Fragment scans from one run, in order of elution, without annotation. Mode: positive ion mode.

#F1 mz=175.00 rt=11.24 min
BEGIN PEAKS
55.055 ... 75
65.039 ... 65
67.054 ... 40
79.059 ... 55
81.077 ... 56
83.093 ... 78
84.051 ... 50
85.035 ... 95
91.059 ... 81
93.074 ... 53
95.053 ... 46
95.090 ... 44
105.071 ... 61
107.087 ... 51
123.080 ... 50
147.092 ... 48
160.050 ... 56
167.154 ... 100
END PEAKS

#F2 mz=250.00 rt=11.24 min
BEGIN PEAKS
53.039 ... 43
55.055 ... 53
59.061 ... 91
65.039 ... 58
67.054 ... 41
77.041 ... 35
79.059 ... 60
81.077 ... 51
91.059 ... 100
93.074 ... 35
95.053 ... 54
95.090 ... 36
105.071 ... 36
107.087 ... 39
109.101 ... 48
113.060 ... 46
115.054 ... 48
123.080 ... 42
END PEAKS

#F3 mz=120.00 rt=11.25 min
BEGIN PEAKS
50.015 ... 22
51.023 ... 27
53.039 ... 31
55.054 ... 100
58.065 ... 45
59.073 ... 30
60.045 ... 98
65.039 ... 46
67.054 ... 58
79.059 ... 60
81.077 ... 35
91.059 ... 82
93.074 ... 21
95.053 ... 39
100.079 ... 23
105.046 ... 24
105.071 ... 36
118.086 ... 25
END PEAKS

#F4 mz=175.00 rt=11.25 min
BEGIN PEAKS
55.055 ... 67
65.039 ... 58
79.059 ... 46
81.077 ... 53
83.093 ... 65
84.051 ... 36
85.035 ... 81
91.059 ... 76
93.074 ... 45
95.053 ... 43
95.090 ... 43
105.071 ... 61
107.087 ... 49
119.086 ... 34
123.080 ... 42
147.092 ... 46
160.051 ... 41
167.154 ... 100
END PEAKS

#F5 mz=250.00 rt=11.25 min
BEGIN PEAKS
53.039 ... 43
55.054 ... 56
59.061 ... 92
65.039 ... 59
67.054 ... 35
77.041 ... 41
79.059 ... 68
81.077 ... 47
91.059 ... 100
93.074 ... 35
95.053 ... 58
95.090 ... 36
105.071 ... 36
107.087 ... 39
109.101 ... 43
113.060 ... 50
115.054 ... 55
123.080 ... 47
END PEAKS

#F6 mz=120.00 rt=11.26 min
BEGIN PEAKS
50.015 ... 24
51.023 ... 26
53.039 ... 36
55.054 ... 100
58.065 ... 44
59.073 ... 33
60.045 ... 94
65.039 ... 50
67.054 ... 59
79.059 ... 60
81.077 ... 34
91.059 ... 90
93.074 ... 21
95.053 ... 36
100.079 ... 24
105.046 ... 24
105.071 ... 41
118.086 ... 24
END PEAKS

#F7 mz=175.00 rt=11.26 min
BEGIN PEAKS
55.055 ... 66
65.039 ... 55
67.054 ... 36
79.059 ... 50
81.077 ... 53
83.093 ... 60
85.035 ... 67
91.059 ... 74
93.074 ... 47
95.053 ... 43
95.090 ... 38
105.071 ... 56
107.087 ... 48
119.086 ... 36
123.080 ... 40
147.092 ... 49
160.050 ... 35
167.154 ... 100
END PEAKS

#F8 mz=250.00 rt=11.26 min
BEGIN PEAKS
53.039 ... 45
55.055 ... 49
59.061 ... 96
65.039 ... 57
67.054 ... 39
77.041 ... 36
79.059 ... 66
81.077 ... 50
91.059 ... 100
93.074 ... 35
95.053 ... 57
95.090 ... 34
105.071 ... 39
107.087 ... 40
109.101 ... 36
113.060 ... 43
115.054 ... 52
123.080 ... 41
END PEAKS

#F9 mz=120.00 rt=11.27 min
BEGIN PEAKS
50.015 ... 23
51.023 ... 29
53.039 ... 32
55.054 ... 100
58.065 ... 47
59.073 ... 33
60.045 ... 100
65.039 ... 50
67.054 ... 58
79.059 ... 64
81.077 ... 36
91.059 ... 97
93.074 ... 23
95.053 ... 36
100.079 ... 24
105.046 ... 23
105.071 ... 41
118.086 ... 27
END PEAKS

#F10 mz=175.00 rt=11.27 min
BEGIN PEAKS
51.023 ... 44
55.054 ... 71
65.039 ... 71
67.054 ... 42
79.059 ... 61
81.077 ... 56
83.093 ... 70
85.035 ... 69
91.059 ... 89
93.074 ... 58
95.053 ... 51
95.090 ... 49
105.071 ... 68
107.087 ... 53
119.085 ... 43
123.080 ... 47
147.092 ... 84
167.154 ... 100
END PEAKS

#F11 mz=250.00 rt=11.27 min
BEGIN PEAKS
53.039 ... 40
55.055 ... 44
59.061 ... 100
65.039 ... 54
67.054 ... 35
77.041 ... 35
79.059 ... 63
81.077 ... 47
91.059 ... 98
93.074 ... 33
95.053 ... 57
95.090 ... 34
105.071 ... 35
107.087 ... 33
109.101 ... 33
113.060 ... 39
115.054 ... 53
123.080 ... 42
END PEAKS

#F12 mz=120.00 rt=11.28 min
BEGIN PEAKS
50.015 ... 23
51.023 ... 30
53.039 ... 33
55.054 ... 100
58.065 ... 44
59.073 ... 33
60.045 ... 98
65.039 ... 52
67.054 ... 55
79.059 ... 59
81.077 ... 33
91.059 ... 94
93.074 ... 22
95.053 ... 37
103.056 ... 19
105.046 ... 23
105.071 ... 40
118.086 ... 25
END PEAKS

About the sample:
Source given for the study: Air samples (PM2.5)
Acquired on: Q Exactive HF-X
Study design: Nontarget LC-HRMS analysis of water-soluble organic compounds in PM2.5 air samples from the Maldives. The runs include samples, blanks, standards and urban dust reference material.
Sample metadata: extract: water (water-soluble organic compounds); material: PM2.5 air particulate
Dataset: MCOH LC-Orbitrap HRMS ESI+ WSOC Dataset
MassIVE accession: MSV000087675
